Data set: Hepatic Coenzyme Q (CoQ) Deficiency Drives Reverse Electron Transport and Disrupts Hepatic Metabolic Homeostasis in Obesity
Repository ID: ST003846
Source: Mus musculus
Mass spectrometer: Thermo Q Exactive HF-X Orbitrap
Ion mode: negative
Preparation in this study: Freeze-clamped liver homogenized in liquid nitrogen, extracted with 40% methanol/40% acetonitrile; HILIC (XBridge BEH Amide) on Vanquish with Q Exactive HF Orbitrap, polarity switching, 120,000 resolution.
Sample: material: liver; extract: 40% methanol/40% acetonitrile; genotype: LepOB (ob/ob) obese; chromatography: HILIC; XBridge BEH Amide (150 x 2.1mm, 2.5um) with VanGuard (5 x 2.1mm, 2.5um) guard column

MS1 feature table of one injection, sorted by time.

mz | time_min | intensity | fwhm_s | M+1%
233.982 | 17.98 | 2.0e4 | 38 | -
258.987 | 17.98 | 2.0e4 | 47 | -
336.910 | 17.98 | 1.6e4 | 54 | -
414.887 | 17.98 | 1.6e4 | 21 | -
114.936 | 18.00 | 2.8e4 | 20 | -
178.984 | 18.02 | 7.3e4 | 9 | -
94.964 | 18.02 | 3.7e4 | 32 | -
255.961 | 18.02 | 2.3e4 | 47 | -
178.984 | 18.07 | 4.4e4 | 7 | -
96.985 | 18.11 | 6.2e4 | 59 | -
172.833 | 18.11 | 2.4e4 | 30 | -
95.031 | 18.11 | 2.3e4 | 6 | -
90.971 | 18.14 | 1.7e5 | 11 | -
78.967 | 18.14 | 5.7e4 | 17 | -
101.061 | 18.21 | 1.9e5 | 24 | -
94.947 | 18.21 | 1.8e4 | 20 | -
164.978 | 18.23 | 3.0e4 | 133 | -
100.986 | 18.25 | 1.9e5 | 60 | -
198.966 | 18.25 | 1.0e5 | 34 | -
276.943 | 18.25 | 6.3e4 | 57 | -
201.020 | 18.25 | 3.4e4 | 160 | -
212.835 | 18.25 | 3.2e4 | 143 | -
196.867 | 18.25 | 2.3e4 | 47 | -
194.869 | 18.25 | 2.2e4 | 47 | -
398.873 | 18.25 | 1.9e4 | 42 | -
216.976 | 18.25 | 1.6e4 | 50 | -
296.763 | 18.25 | 1.6e4 | 53 | -
105.955 | 18.28 | 9.8e4 | 29 | -
156.999 | 18.28 | 5.1e4 | 84 | -
80.012 | 18.28 | 1.9e4 | 30 | -
94.997 | 18.31 | 4.7e4 | 34 | -
121.014 | 18.31 | 4.5e4 | 31 | -
278.997 | 18.31 | 2.4e4 | 65 | -
137.908 | 18.31 | 2.0e4 | 27 | -
176.929 | 18.31 | 1.9e4 | 74 | -
209.828 | 18.31 | 1.6e4 | 69 | -
336.898 | 18.33 | 2.5e4 | 82 | -
95.015 | 18.33 | 1.7e4 | 52 | -
156.005 | 18.40 | 2.7e4 | 87 | -
105.955 | 18.45 | 1.1e5 | 13 | -
147.020 | 18.45 | 5.4e4 | 69 | -
181.917 | 18.45 | 3.0e4 | 33 | -
325.184 | 18.45 | 2.3e4 | 78 | -
94.947 | 18.45 | 2.0e4 | 30 | -
94.998 | 18.49 | 3.6e4 | 25 | -
204.971 | 18.52 | 1.1e5 | 10 | -
77.970 | 18.52 | 7.6e4 | 120 | -
148.907 | 18.52 | 3.5e4 | 93 | -
311.169 | 18.52 | 2.7e4 | 117 | -
292.767 | 18.52 | 1.7e4 | 64 | -
198.966 | 18.54 | 9.4e4 | 10 | -
216.924 | 18.57 | 2.1e4 | 13 | -
135.093 | 18.59 | 1.2e5 | 26 | -
105.936 | 18.59 | 2.6e4 | 74 | -
195.940 | 18.59 | 1.8e4 | 68 | -
194.940 | 18.61 | 1.8e5 | 78 | -
159.010 | 18.61 | 1.3e5 | 94 | -
87.045 | 18.61 | 9.7e4 | 73 | -
207.830 | 18.61 | 6.7e4 | 77 | -
114.936 | 18.61 | 5.1e4 | 39 | -
234.932 | 18.61 | 5.1e4 | 64 | -
135.973 | 18.61 | 2.7e4 | 85 | -
294.765 | 18.61 | 2.7e4 | 65 | -
173.962 | 18.61 | 1.8e4 | 18 | -
178.963 | 18.64 | 3.6e4 | 111 | -
218.976 | 18.64 | 3.1e4 | 77 | -
204.971 | 18.66 | 1.1e5 | 11 | -
181.917 | 18.66 | 3.5e4 | 14 | -
254.907 | 18.66 | 2.6e4 | 67 | -
683.584 | 18.66 | 1.6e4 | 21 | -
105.955 | 18.68 | 1.2e5 | 10 | -
157.124 | 18.68 | 9.1e4 | 240 | -
300.904 | 18.68 | 3.1e4 | 65 | -
322.886 | 18.71 | 2.0e4 | 35 | -
94.998 | 18.78 | 2.8e4 | 10 | -
180.942 | 18.85 | 3.4e4 | 12 | -
81.046 | 18.87 | 5.2e4 | 124 | -
87.045 | 18.90 | 1.3e5 | 21 | -
204.971 | 18.90 | 1.0e5 | 10 | -
118.897 | 18.90 | 8.1e4 | 72 | -
138.965 | 18.90 | 3.6e4 | 49 | -
182.922 | 18.90 | 2.2e4 | 22 | -
169.979 | 18.90 | 1.8e4 | 25 | -
94.947 | 18.90 | 1.8e4 | 43 | -
181.960 | 18.90 | 1.7e4 | 11 | -
276.714 | 18.90 | 1.6e4 | 32 | -
100.986 | 18.92 | 1.3e5 | 17 | -
156.955 | 18.94 | 2.0e5 | 104 | -
135.093 | 18.94 | 1.4e5 | 106 | -
200.945 | 18.94 | 2.7e4 | 103 | -
172.999 | 18.94 | 2.2e4 | 33 | -
258.969 | 18.94 | 1.9e4 | 51 | -
95.015 | 18.94 | 1.7e4 | 44 | -
105.955 | 18.97 | 1.5e5 | 25 | -
120.017 | 18.97 | 7.5e4 | 138 | -
96.936 | 18.97 | 6.8e4 | 47 | -
216.796 | 18.97 | 2.4e4 | 44 | -
166.958 | 18.97 | 2.0e4 | 82 | -
161.885 | 18.97 | 1.6e4 | 15 | -
180.942 | 18.99 | 4.2e4 | 13 | -
